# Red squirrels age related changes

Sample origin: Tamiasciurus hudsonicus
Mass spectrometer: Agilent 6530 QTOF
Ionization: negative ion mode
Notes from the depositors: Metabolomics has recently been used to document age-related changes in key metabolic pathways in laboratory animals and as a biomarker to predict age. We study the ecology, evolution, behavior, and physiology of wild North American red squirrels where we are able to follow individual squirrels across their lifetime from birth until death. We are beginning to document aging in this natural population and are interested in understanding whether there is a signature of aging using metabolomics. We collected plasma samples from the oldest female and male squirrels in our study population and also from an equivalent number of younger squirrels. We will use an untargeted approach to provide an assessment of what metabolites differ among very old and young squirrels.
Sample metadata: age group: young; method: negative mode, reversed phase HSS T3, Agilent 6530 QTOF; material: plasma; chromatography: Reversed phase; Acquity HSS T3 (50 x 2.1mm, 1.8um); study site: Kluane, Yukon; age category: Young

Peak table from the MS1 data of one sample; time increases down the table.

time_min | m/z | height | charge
27.05 | 199.850 | 1.3e3 | -
27.06 | 284.880 | 1.5e3 | -
27.07 | 218.956 | 1.5e3 | -
27.07 | 249.844 | 1.2e3 | -
27.09 | 655.507 | 7.0e3 | 1
27.11 | 102.953 | 2.7e3 | -
27.11 | 665.536 | 1.7e3 | -
27.16 | 903.633 | 1.9e3 | 1
27.16 | 174.881 | 1.2e3 | -
27.17 | 981.649 | 2.3e3 | 1
27.17 | 138.897 | 1.3e3 | -
27.18 | 913.662 | 4.6e3 | 1
27.18 | 835.646 | 3.1e3 | 1
27.18 | 971.621 | 1.3e3 | 1
27.18 | 391.224 | 1.2e3 | -
27.20 | 931.620 | 1.6e3 | -
27.21 | 173.928 | 5.2e3 | -
27.21 | 303.898 | 1.3e3 | -
27.24 | 201.886 | 1.4e3 | -
27.24 | 956.975 | 1.4e3 | -
27.25 | 180.973 | 1.3e3 | -
27.26 | 138.895 | 1.4e3 | -
27.29 | 102.953 | 2.4e3 | -
27.32 | 910.655 | 1.4e3 | 1
27.32 | 871.689 | 1.2e3 | 1
27.34 | 742.540 | 1.2e3 | 1
27.38 | 259.872 | 1.5e3 | -
27.38 | 847.545 | 1.3e3 | 1
27.40 | 102.943 | 3.0e3 | -
27.41 | 814.588 | 1.8e3 | -
27.43 | 856.688 | 1.6e3 | -
27.44 | 289.919 | 1.4e3 | -
27.45 | 942.635 | 2.1e3 | 1
27.45 | 848.654 | 1.2e3 | 1
27.46 | 688.602 | 7.8e3 | 1
27.46 | 164.923 | 2.0e3 | -
27.46 | 943.632 | 1.5e3 | -
27.46 | 847.664 | 1.4e3 | -
27.46 | 698.630 | 3.7e3 | 1
27.46 | 599.320 | 3.3e3 | 1
27.46 | 886.649 | 2.9e3 | 1
27.46 | 782.581 | 1.3e3 | 1
27.46 | 847.655 | 1.2e3 | -
27.50 | 173.926 | 4.3e3 | -
27.51 | 259.871 | 1.4e3 | -
27.51 | 138.894 | 1.3e3 | -
27.52 | 184.910 | 1.3e3 | -
27.52 | 201.882 | 1.3e3 | -
27.56 | 188.903 | 1.7e3 | -
27.56 | 417.240 | 1.3e3 | -
27.56 | 159.948 | 1.2e3 | -
27.56 | 888.571 | 1.8e3 | 1
27.60 | 750.556 | 1.5e3 | 1
27.60 | 138.897 | 1.3e3 | -
27.60 | 278.875 | 1.2e3 | -
27.61 | 173.929 | 4.1e3 | -
27.61 | 755.561 | 1.4e3 | -
27.64 | 199.851 | 1.3e3 | -
27.64 | 912.670 | 1.2e3 | -
27.65 | 810.590 | 1.4e3 | 1
27.65 | 174.882 | 1.3e3 | -
27.66 | 183.856 | 1.6e3 | -
27.67 | 102.933 | 3.5e3 | 1
27.70 | 860.539 | 1.6e3 | 1
27.70 | 249.843 | 1.5e3 | -
27.72 | 201.881 | 1.2e3 | -
27.74 | 284.878 | 2.0e3 | -
27.75 | 184.908 | 1.3e3 | -
27.76 | 174.881 | 1.4e3 | -
27.78 | 692.620 | 4.8e3 | 1
27.79 | 102.953 | 2.7e3 | -
27.79 | 164.925 | 1.8e3 | -
27.81 | 541.270 | 1.4e3 | -
27.86 | 188.902 | 1.7e3 | -
27.88 | 242.943 | 1.3e3 | -
27.90 | 230.873 | 1.6e3 | -
27.91 | 164.919 | 1.8e3 | -
27.92 | 475.289 | 4.9e3 | -
27.93 | 159.947 | 1.7e3 | -
27.94 | 138.894 | 1.7e3 | -
27.94 | 115.954 | 1.4e3 | -
27.95 | 918.653 | 1.2e3 | 1
27.96 | 945.635 | 1.5e3 | 1
27.96 | 231.931 | 1.3e3 | -
27.96 | 303.898 | 1.3e3 | -
27.96 | 201.887 | 1.6e3 | -
27.96 | 192.927 | 1.5e3 | -
27.97 | 985.635 | 1.6e3 | 1
27.97 | 646.236 | 1.2e3 | 1
27.97 | 362.943 | 1.2e3 | -
27.98 | 927.678 | 5.5e3 | 1
27.98 | 173.928 | 5.4e3 | -
27.98 | 849.662 | 3.6e3 | 1
27.98 | 995.665 | 2.5e3 | 1
28.00 | 861.696 | 2.7e3 | -
28.00 | 917.648 | 2.1e3 | -
28.00 | 164.923 | 1.8e3 | -
28.00 | 203.972 | 1.3e3 | -
28.01 | 289.918 | 1.3e3 | -
28.03 | 182.900 | 1.3e3 | -
